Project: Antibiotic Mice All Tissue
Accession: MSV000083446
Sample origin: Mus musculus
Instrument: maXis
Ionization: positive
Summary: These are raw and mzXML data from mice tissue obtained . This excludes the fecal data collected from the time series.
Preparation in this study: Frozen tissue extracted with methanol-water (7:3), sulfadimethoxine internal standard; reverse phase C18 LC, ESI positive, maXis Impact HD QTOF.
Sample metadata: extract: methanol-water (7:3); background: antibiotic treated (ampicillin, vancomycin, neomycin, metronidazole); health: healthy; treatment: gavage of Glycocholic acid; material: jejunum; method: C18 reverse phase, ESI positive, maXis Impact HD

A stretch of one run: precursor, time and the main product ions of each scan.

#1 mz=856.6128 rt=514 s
103.0587(58),120.0827(289),166.0864(999),167.0897(114),169.0257(788),187.0377(166),211.0260(52),279.2296(62),327.3095(50),341.3073(320),342.3084(121),404.3233(397),405.3260(113),435.2897(239),436.2959(71),453.2462(69),476.2859(57),497.2729(100)

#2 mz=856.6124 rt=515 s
112.9991(88),120.0846(221),149.0647(104),166.0881(999),167.0903(168),169.0257(472),184.0733(70),187.0407(137),307.2309(63),341.3054(392),342.3152(97),404.3202(291),405.3172(203),435.2894(165),436.2854(108),475.2699(65),497.2726(175),498.2586(86)

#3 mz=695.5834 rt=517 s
102.0606(63),217.1431(64),263.2323(55),336.2621(57),337.2843(95),339.2883(835),340.2928(232),341.3031(98),361.2051(68),376.3278(64),377.2322(60),377.2745(360),378.2992(132),379.2836(999),380.2854(117),466.2500(54),485.4093(55),496.4604(62)

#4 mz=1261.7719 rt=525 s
186.0769(56),204.0891(171),205.0907(26),366.1426(999),367.1459(131),368.1442(27),528.1922(27),572.5280(25)

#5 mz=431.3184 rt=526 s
95.0892(104),120.0822(999),121.0815(60),150.1348(53),165.0856(54),166.0899(207),284.2415(52),387.3332(48)

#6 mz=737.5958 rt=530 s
97.0634(43),151.0432(43),213.1584(46),269.1424(51),365.2934(38),377.2299(49),377.2667(225),378.2740(93),379.2321(77),379.2831(999),380.2836(94),381.2878(142),405.3058(46),407.3181(54),409.1756(37),498.4721(44),562.4365(38),735.5081(50)

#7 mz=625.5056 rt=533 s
121.1056(39),135.1191(52),147.1154(37),248.9815(44),259.2093(54),277.2136(77),278.2179(38),295.2339(43),413.9816(43),476.9975(41),477.9911(117),478.9795(40),540.0095(190),541.0002(41),558.0314(55),622.0333(999),622.9784(48),623.0375(340)

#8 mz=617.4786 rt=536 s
95.0886(40),129.0889(48),138.9081(40),165.0865(38),231.1699(34),319.2248(999),320.2272(355),321.2386(766),322.2047(33),322.2431(166),333.2965(35),357.3308(44),393.9686(35),455.9792(67),506.3853(36),540.0046(37),603.3985(40),617.4776(156)

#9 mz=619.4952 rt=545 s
272.9442(105),289.9273(124),290.9313(108),321.2231(109),331.9657(112),333.9451(126),351.9670(200),353.9564(136),393.9725(224),415.9798(164),455.9946(352),475.9848(380),477.9890(454),540.0083(999),541.0022(210),558.0198(254),617.4821(135),619.5008(139)

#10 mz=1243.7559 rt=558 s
186.0741(50),204.0884(177),205.0907(21),366.1393(999),367.1457(141),368.1515(31),536.5102(34)

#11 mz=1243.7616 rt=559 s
138.0548(20),186.0757(65),204.0858(225),205.0864(24),366.1394(999),367.1432(200),368.1442(38)

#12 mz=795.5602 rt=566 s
126.0239(939),127.0274(129),161.1330(97),184.0714(209),314.1320(102),319.2405(117),337.2539(213),338.2559(140),355.2632(187),356.2751(102),373.2733(93),462.2678(999),463.2864(277),480.2816(622),481.2867(301),482.2753(152),502.2699(120),520.2755(92)

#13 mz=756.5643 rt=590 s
94.0490(24),150.1411(19),215.1916(20),219.1052(22),459.2564(21),756.5720(999)

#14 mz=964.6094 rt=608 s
127.0394(61),150.1372(61),163.0629(135),244.2074(65),287.9232(65),311.2584(63),336.2691(118),337.2717(317),338.2804(341),339.2874(178),340.2931(102),369.3471(58),601.5220(63),617.5265(73),618.5250(168),619.5178(263),620.5295(99),964.6098(999)

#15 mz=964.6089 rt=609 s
145.0562(54),163.0655(60),261.2285(40),263.2394(71),264.2325(61),265.2368(48),337.2742(344),338.2775(392),339.2774(185),369.3548(57),600.5100(90),601.5123(43),602.5192(42),617.5169(68),618.5219(128),619.5296(156),683.3683(72),964.6164(999)

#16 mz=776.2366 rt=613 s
223.0634(366),224.0655(105),285.0133(215),297.0812(163),299.0628(561),300.0630(200),341.0074(119),355.0716(999),356.0720(286),357.0635(137),359.0271(470),361.0272(118),371.1006(498),372.1059(134),429.0903(299),430.0917(148),445.1236(185),462.2727(130)

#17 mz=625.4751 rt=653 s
117.0923(54),163.0517(55),164.9211(120),175.0414(56),222.8806(193),313.1988(71),338.2297(65),448.3076(92),459.2932(77),511.2843(71),540.0068(60),587.0261(59),608.3521(67),622.0342(999),622.9792(67),623.0389(295),623.3927(56),625.4800(115)

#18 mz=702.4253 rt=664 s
101.0764(46),222.8825(59),318.0017(44),356.0360(41),359.0315(39),419.2719(53),584.4164(47),584.5068(999),585.5048(435),586.5068(108),699.5352(39)

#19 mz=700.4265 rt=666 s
140.0659(41),223.0682(42),584.3697(55),584.4144(123),584.5006(999),585.5056(486),586.4847(50)

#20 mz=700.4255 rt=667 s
297.0168(42),299.0347(31),355.0255(31),355.0727(121),356.0649(36),357.0653(31),373.0858(40),409.1841(32),584.4009(39),584.5021(999),585.4995(315),586.5229(60),644.5224(34),645.3513(46)

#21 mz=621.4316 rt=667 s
145.0997(406),164.9196(999),337.2729(400),409.7697(400),540.0211(559)

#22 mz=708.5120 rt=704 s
164.9206(52),359.2418(61),439.1998(75),441.2287(56),495.2698(482),496.2772(150),551.2790(117),551.3301(559),552.3281(280),607.3997(520),608.4050(227),609.3947(71),639.3934(66),639.5026(999),640.5014(280),641.4960(119),663.4545(212),664.4641(205)

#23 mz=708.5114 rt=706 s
439.2070(113),440.2110(30),495.2684(733),496.2726(228),497.2734(38),551.3312(871),552.3350(339),553.3398(62),607.3950(674),608.3983(296),609.4014(58),639.5001(581),640.5037(270),641.5089(70),663.4582(999),664.4622(457),665.4642(110),708.5193(91)

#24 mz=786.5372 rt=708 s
122.0955(128),123.0945(135),124.0874(999),125.0833(216),133.0886(46),192.1567(51),200.1659(51),336.9986(42),495.2626(81),551.3359(76),607.3970(55),608.3980(77),663.4573(122),664.4686(66)

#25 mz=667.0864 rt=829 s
128.9691(65),129.0984(61),192.1136(81),431.8465(64),455.2010(64),494.7713(60),526.3982(65),528.7382(53),540.0101(103),563.2582(56),611.3270(55),622.0364(999),623.0377(179)

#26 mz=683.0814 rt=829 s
155.0760(58),187.8631(52),436.9519(55),441.8612(55),444.0547(60),456.6966(54),498.3097(52),510.8239(52),621.9741(126),622.0340(999),623.0305(183)
